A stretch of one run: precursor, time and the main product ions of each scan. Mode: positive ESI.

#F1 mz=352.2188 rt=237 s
352.2221 100
350.1835 41
336.2272 35
333.2013 44
331.2157 34
330.0987 34
279.0832 34
233.1177 47
230.9465 35
205.0179 38
191.1756 32
154.0600 40
138.0998 49
101.0620 41

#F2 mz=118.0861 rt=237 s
118.2006 8
118.1660 3
118.0852 100

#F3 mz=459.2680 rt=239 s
457.2942 42
416.2680 84
381.2648 41
355.1876 47
246.1651 40
243.0901 40
240.9098 44
219.0529 40
212.9700 42
212.1411 41
171.1243 42
154.1226 100
125.0936 44
87.0496 40

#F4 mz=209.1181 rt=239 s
207.0642 43
194.0590 33
175.0947 45
159.0698 88
151.9773 38
151.1477 54
149.0628 46
137.0950 44
105.0356 52
103.0726 59
93.0727 100

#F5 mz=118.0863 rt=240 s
118.0856 100
107.5132 8

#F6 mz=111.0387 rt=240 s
109.0336 58
102.0498 47
99.0122 76
96.9617 68
96.0068 76
93.0708 72
91.9445 71
88.0214 100
87.0021 85

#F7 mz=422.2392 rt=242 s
419.1989 50
399.0988 47
387.2383 47
387.2004 99
370.1137 47
361.1353 45
332.0485 44
277.2101 50
262.1390 49
243.1205 100
183.0993 45
179.0720 55
163.1117 56
123.0365 48

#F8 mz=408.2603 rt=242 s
374.2903 56
373.2198 100
361.2185 58
355.2108 50
239.1664 46
231.1174 87
222.0790 61
217.1480 50
213.1104 81
182.0838 41
181.1488 55
137.0972 50
123.1203 51
111.0835 43

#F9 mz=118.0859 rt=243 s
118.0873 100
117.0946 26

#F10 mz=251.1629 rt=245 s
251.1613 100
240.9439 35
229.0957 44
209.1204 30
200.1066 26
195.0795 25
188.1534 27
175.1079 22
147.1226 40
101.0662 32

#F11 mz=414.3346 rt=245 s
414.3340 100
397.2626 23
397.1636 23
379.3033 21
378.2200 23
303.1853 26
255.1252 22
191.0701 27
172.1218 23
155.1058 25
139.0502 22
113.0008 35
101.0722 23
99.0442 29

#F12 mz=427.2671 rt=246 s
427.2667 100
425.2447 56
417.1502 24
407.2459 25
401.9716 26
385.8784 29
368.8376 23
293.1482 27
263.1637 29
231.1765 27
219.0823 22
181.1222 29
141.0876 28
95.0818 24

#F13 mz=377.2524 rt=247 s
360.2391 74
359.2464 100
358.1836 43
343.8487 37
313.2079 36
282.1672 42
233.0755 40
211.1635 42
171.1138 38
169.0889 38
143.1066 78
135.1189 37
125.0956 42
113.0556 40

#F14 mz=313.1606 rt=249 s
313.1602 100
213.1992 28
212.1984 55
207.1013 33
185.1143 28
178.1328 29
169.1199 29
165.1084 33
149.0239 35
141.0947 28
138.0977 29
129.1008 26
111.0753 31
99.0854 27

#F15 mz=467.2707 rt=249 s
467.2698 100
446.7197 36
433.2472 37
412.2478 37
374.1597 34
365.2386 37
279.8279 37
256.1899 34
251.1588 41
211.1317 39
173.1325 34
171.1190 39
166.0907 49
127.0893 33

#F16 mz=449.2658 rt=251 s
415.2442 45
413.2206 51
368.2271 50
367.2245 39
261.1745 77
257.1549 46
246.1464 40
245.1370 100
243.1232 70
227.1280 47
190.0944 47
151.1110 42
107.0849 39
89.0587 42

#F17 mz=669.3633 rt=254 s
666.2328 48
665.7865 52
579.1038 48
561.2607 53
560.2203 51
398.9715 40
387.9934 40
278.1938 100
271.1041 47
250.0947 56
237.1139 43
209.0884 52
111.0647 52
99.0477 41

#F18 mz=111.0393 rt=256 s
100.5093 61
99.5319 92
98.5103 100
97.0360 52
96.5121 71
89.5075 42
88.5023 57

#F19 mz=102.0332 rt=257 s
99.5307 100
97.0263 16
90.5242 55
88.5247 36
79.0196 41

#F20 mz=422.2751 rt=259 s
405.2439 20
388.2410 24
387.2372 100
369.2276 37
273.1869 13
245.1381 39
229.1437 17
228.1285 12
227.1290 19
218.1447 16
217.1417 17
189.1113 28
125.0956 18
123.1292 12

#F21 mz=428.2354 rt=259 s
428.2332 100
426.2627 38
423.2301 36
413.2251 35
410.4414 36
409.2697 59
406.8448 38
391.2365 40
345.0403 38
313.1657 34
261.1072 33
183.1397 32
140.0670 34
123.1159 32

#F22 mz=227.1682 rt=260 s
213.0482 39
211.0883 55
209.1518 35
209.1202 34
193.1571 33
191.1867 49
185.9889 55
164.1492 65
151.1133 29
151.0400 44
149.0587 100
127.0422 49
121.0949 32
80.9468 58

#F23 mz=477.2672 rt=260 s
475.2574 100
461.1621 53
459.3410 51
434.8913 57
419.7038 48
369.2270 59
355.0825 62
341.1408 53
292.7330 57
251.1681 48
244.1014 53
195.1045 49
174.0754 56
169.1276 60

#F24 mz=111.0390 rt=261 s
108.5380 48
105.0151 59
99.0125 45
98.5171 100
87.0013 32

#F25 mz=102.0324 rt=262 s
97.0275 100
88.0233 52

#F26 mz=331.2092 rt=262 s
313.2079 35
313.1516 33
280.1472 35
269.1440 31
251.1587 37
167.0675 60
164.0602 33
153.1067 40
150.0668 51
149.0593 100
135.1189 44
118.0041 46
113.0937 34
99.0418 35

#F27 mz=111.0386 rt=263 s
111.0418 35
100.0355 41
96.0116 66
88.0210 100
87.0050 59

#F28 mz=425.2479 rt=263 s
425.2469 63
423.2346 100
411.2715 43
406.2836 47
395.8689 53
311.1987 48
297.1201 66
289.1389 50
285.1068 43
251.1272 68
237.1080 60
210.0844 47
203.1494 57
140.1423 45

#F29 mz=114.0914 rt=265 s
114.0910 100
100.1549 21

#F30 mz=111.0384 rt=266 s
109.0378 93
100.0296 90
97.0263 100

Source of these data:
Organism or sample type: Homo sapiens
Instrument: maXis
Method: C18 positive ESI, maXis Q-TOF
Clinical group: healthy
Time: week 0.5
Treatment: personal products before study
Material: skin swab, Foot
Study: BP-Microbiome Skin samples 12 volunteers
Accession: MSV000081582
